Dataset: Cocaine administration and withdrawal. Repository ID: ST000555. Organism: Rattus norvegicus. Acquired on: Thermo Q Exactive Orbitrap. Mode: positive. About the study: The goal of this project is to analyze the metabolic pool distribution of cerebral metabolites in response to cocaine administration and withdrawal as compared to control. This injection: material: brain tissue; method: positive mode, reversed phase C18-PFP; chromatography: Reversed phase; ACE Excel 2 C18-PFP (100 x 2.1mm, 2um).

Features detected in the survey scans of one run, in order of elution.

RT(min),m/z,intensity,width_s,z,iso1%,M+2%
4.74,242.3,1.9e5,2,1,28,-
4.75,158.2,8.2e5,2,1,11,-
4.75,549.6,1.9e5,2,-,-,-
4.75,542.3,1.6e5,2,-,-,-
4.77,396.1,3.4e5,2,1,18,-
4.80,279.1,3.2e5,2,1,21,-
4.82,244.1,2.6e5,2,1,23,-
4.88,225.2,6.2e5,2,1,18,-
4.90,186.3,3.7e5,2,-,-,-
4.98,209.2,5.2e5,2,1,19,-
4.99,179.2,1.1e6,2,-,-,-
5.00,468.1,5.7e5,2,1,30,4
5.05,300.2,1.7e5,2,-,-,-
5.07,330.1,3.0e5,2,1,23,-
5.07,234.0,2.0e5,3,-,-,-
5.08,217.1,2.3e5,2,-,-,-
5.09,306.2,6.8e6,2,1,17,2
5.09,289.1,1.1e6,2,1,18,-
5.09,311.3,3.5e5,2,1,22,-
5.09,334.0,2.4e5,2,-,-,-
5.09,284.1,1.6e5,2,-,-,-
5.09,288.3,1.6e5,3,-,-,-
5.11,262.0,9.4e5,2,1,15,-
5.11,245.3,3.2e5,4,-,-,-
5.11,400.4,2.8e5,2,1,29,10
5.11,267.2,1.8e5,2,-,-,-
5.12,540.2,3.4e5,2,1,36,-
5.12,342.0,1.6e5,2,1,29,-
5.14,246.1,9.7e5,2,1,15,-
5.14,277.8,8.5e5,2,1,19,-
5.14,229.2,5.1e5,2,1,19,-
5.14,283.3,2.9e5,3,-,-,-
5.14,228.4,2.0e5,2,-,-,-
5.16,354.2,4.7e5,2,1,19,6
5.16,260.0,2.9e5,2,1,24,-
5.16,359.3,2.0e5,3,1,34,-
5.16,324.4,3.5e6,2,1,23,3
5.16,647.1,2.7e5,2,1,58,12
5.16,346.3,2.6e5,2,1,24,-
5.17,323.5,6.1e5,2,-,-,-
5.18,332.1,7.2e5,2,1,24,-
5.18,337.3,3.3e5,2,1,24,14
5.19,235.2,2.3e5,2,-,-,-
5.20,426.2,5.4e5,2,1,29,5
5.20,342.0,1.7e5,2,-,-,-
5.24,87.1,4.8e5,14,-,-,-
5.24,314.1,1.8e5,2,1,28,-
5.24,284.1,1.7e5,2,1,29,28
5.26,378.2,1.5e7,2,1,21,3
5.26,361.0,4.1e6,2,1,18,2
5.26,383.4,1.1e6,2,1,25,5
5.26,329.9,5.1e5,2,1,26,-
5.26,313.0,3.4e5,2,-,-,-
5.26,335.2,2.2e5,2,1,16,-
5.26,329.3,2.1e5,2,-,-,-
5.27,360.4,2.4e5,2,-,-,-
5.27,334.1,4.8e5,2,-,-,-
5.28,279.1,5.0e5,3,1,16,-
5.28,339.3,1.8e5,2,-,-,-
5.31,102.2,4.7e5,7,-,-,-
5.34,290.1,1.9e5,3,1,20,18
5.34,206.2,1.6e5,2,1,25,-
5.34,252.2,2.3e5,2,1,28,-
5.37,304.1,1.9e5,3,1,25,-
5.38,542.4,2.5e5,2,1,34,-
5.39,500.2,1.9e5,2,1,50,-
5.39,450.2,2.0e7,2,1,24,4
5.39,433.1,4.6e6,2,1,25,4
5.39,455.4,2.5e6,2,1,25,5
5.39,432.5,6.2e5,2,-,-,-
5.42,368.1,3.4e5,2,1,30,-
5.43,494.3,3.5e5,2,1,27,-
5.43,318.1,3.4e5,2,1,22,-
5.44,714.3,6.6e5,2,1,41,13
5.44,719.6,2.7e5,2,1,37,14
5.46,544.4,5.0e5,2,1,30,26
5.46,566.3,1.9e5,2,1,29,17
5.46,502.3,3.0e5,2,1,31,-
5.48,394.1,1.4e6,2,1,21,4
5.48,399.3,5.2e5,2,1,25,-
5.48,478.3,3.2e5,2,1,30,-
5.48,520.4,2.9e5,2,-,-,-
5.49,522.3,1.5e7,2,1,26,6
5.49,505.2,2.7e6,2,1,28,5
5.49,527.5,2.4e6,2,1,35,6
5.50,504.6,3.4e5,2,-,-,-
5.50,370.2,1.6e6,2,1,22,-
5.50,375.4,4.1e5,2,1,22,-
5.50,353.2,1.8e5,2,1,22,-
5.54,346.1,9.4e5,2,1,22,-
5.54,480.2,4.0e5,2,1,28,-
5.54,642.3,3.0e5,2,1,36,17
5.54,351.4,2.9e5,2,1,23,-
5.54,679.8,1.8e5,3,1,60,-
5.54,496.4,5.3e5,2,1,27,10
5.54,420.2,2.8e5,2,1,26,-
5.54,518.3,2.0e5,2,1,27,-
5.56,396.1,2.6e6,2,1,23,4
5.56,401.4,7.4e5,2,1,27,-
5.56,778.2,3.5e5,2,1,34,22
5.56,379.4,2.0e5,2,1,28,-
5.57,522.4,1.2e6,2,1,31,9
5.57,544.4,9.5e5,2,1,28,6
5.58,594.3,1.1e7,2,1,31,7
5.58,599.6,2.4e6,2,1,36,9
5.58,577.2,1.1e6,2,1,33,8
5.58,480.3,7.3e5,2,1,25,6
5.58,320.1,6.5e5,2,1,27,-
5.58,325.3,3.1e5,2,1,21,-
5.58,303.3,2.8e5,2,-,-,-
5.58,502.4,2.8e5,2,1,26,-
5.58,959.1,1.7e5,1,1,52,27
5.59,372.2,2.0e6,2,1,23,4
5.59,377.4,5.8e5,2,1,33,-
5.59,355.2,1.8e5,2,1,24,-
5.60,422.2,3.4e5,3,1,34,-
5.60,427.4,2.7e5,2,1,34,-
5.61,296.2,4.4e5,2,1,24,-
5.61,301.3,2.8e5,2,1,29,-
5.61,279.3,2.1e5,2,1,19,-
5.63,456.2,8.7e5,2,1,29,8
5.63,461.4,2.3e5,2,1,27,-
5.65,398.1,4.2e5,2,1,30,12
5.65,403.4,2.9e5,2,1,23,-
5.66,346.2,6.8e5,2,1,24,-
5.66,351.3,6.4e5,2,1,25,-
5.66,782.5,1.7e5,4,1,44,-
5.67,718.4,2.4e5,3,1,45,-
5.67,666.4,6.2e6,2,1,37,9
5.67,671.6,2.0e6,2,1,36,9
5.67,649.2,6.5e5,2,1,39,8
5.69,322.2,9.2e5,2,1,24,4
5.69,327.3,7.6e5,2,1,19,-
5.69,348.1,5.8e5,2,-,-,-
5.69,353.4,5.4e5,2,1,27,7
5.69,305.3,5.0e5,2,1,25,7
5.69,823.6,4.5e5,3,1,48,-
5.71,733.6,3.3e5,2,-,-,-
5.72,374.1,5.0e6,2,1,20,3
5.72,734.6,3.5e6,2,1,30,9
5.72,379.3,2.0e6,2,1,27,4
5.72,357.2,5.4e5,2,1,34,-
5.73,348.2,7.3e5,2,1,24,5
5.73,823.6,6.6e5,2,1,49,-
5.73,353.3,4.8e5,2,1,24,-
5.73,331.3,2.2e5,2,-,-,-
5.76,738.4,2.0e6,2,1,41,10
5.76,378.4,6.4e5,2,-,-,-
5.76,743.7,2.8e5,2,1,49,-
5.76,721.3,1.7e5,2,1,34,15
5.79,324.2,2.6e5,2,1,27,5
5.80,161.0,1.7e5,15,1,12,-
5.84,823.6,1.0e6,4,1,46,16
5.84,801.5,6.1e5,8,1,53,14
5.86,355.3,2.5e5,2,1,26,-
5.86,815.6,1.6e5,3,1,55,-
5.86,810.4,4.3e5,2,1,45,14
5.86,350.2,2.3e5,2,1,29,-
5.88,618.9,1.6e5,3,-,-,-
5.89,610.3,2.5e5,3,1,34,-
5.89,391.1,4.6e5,2,1,31,24
5.89,413.4,2.4e5,2,-,-,-
5.89,608.4,2.3e5,8,1,57,-
5.90,381.4,1.2e6,2,1,25,5
5.90,375.5,1.6e5,3,-,-,-
5.91,376.1,2.0e6,2,1,24,5
5.91,738.8,1.3e6,2,1,23,7
5.91,388.0,4.6e5,2,1,23,-
5.91,359.2,2.4e5,2,1,32,-
5.91,371.1,1.7e5,4,-,-,-
5.97,454.0,2.6e5,4,-,-,-
5.97,417.4,2.2e5,4,1,36,-
5.98,805.3,1.9e7,3,-,-,-
5.98,394.5,8.7e5,3,-,-,-
5.99,395.2,9.7e6,3,1,25,4
5.99,811.0,3.3e6,3,1,48,17
5.99,411.5,1.0e6,3,-,-,-
5.99,810.1,5.6e5,2,-,-,-
5.99,803.2,4.3e5,3,-,-,-
5.99,802.4,2.9e5,2,-,-,-
5.99,265.0,2.8e5,2,1,15,-
5.99,185.1,2.2e5,3,-,-,-
5.99,410.2,2.1e5,3,-,-,-
5.99,153.1,2.1e5,3,-,-,-
5.99,620.4,1.6e5,4,-,-,-
5.99,625.1,2.6e6,2,1,34,3
5.99,411.8,4.2e5,3,1,28,-
5.99,426.4,3.7e5,2,-,-,-
5.99,410.7,3.5e5,3,-,-,-
5.99,896.9,2.8e5,2,1,66,-
5.99,817.9,2.1e5,2,-,-,-
5.99,687.6,2.1e5,2,-,-,-
5.99,427.4,2.0e5,2,-,-,-
5.99,621.3,1.9e5,2,-,-,-
5.99,507.3,1.7e5,3,1,40,-
6.00,503.2,4.7e5,2,1,26,-
6.00,505.2,2.3e5,2,1,50,-
6.01,174.9,5.0e5,3,1,21,-
6.01,177.0,3.2e5,3,1,6,7
6.02,172.9,8.3e5,3,-,-,-
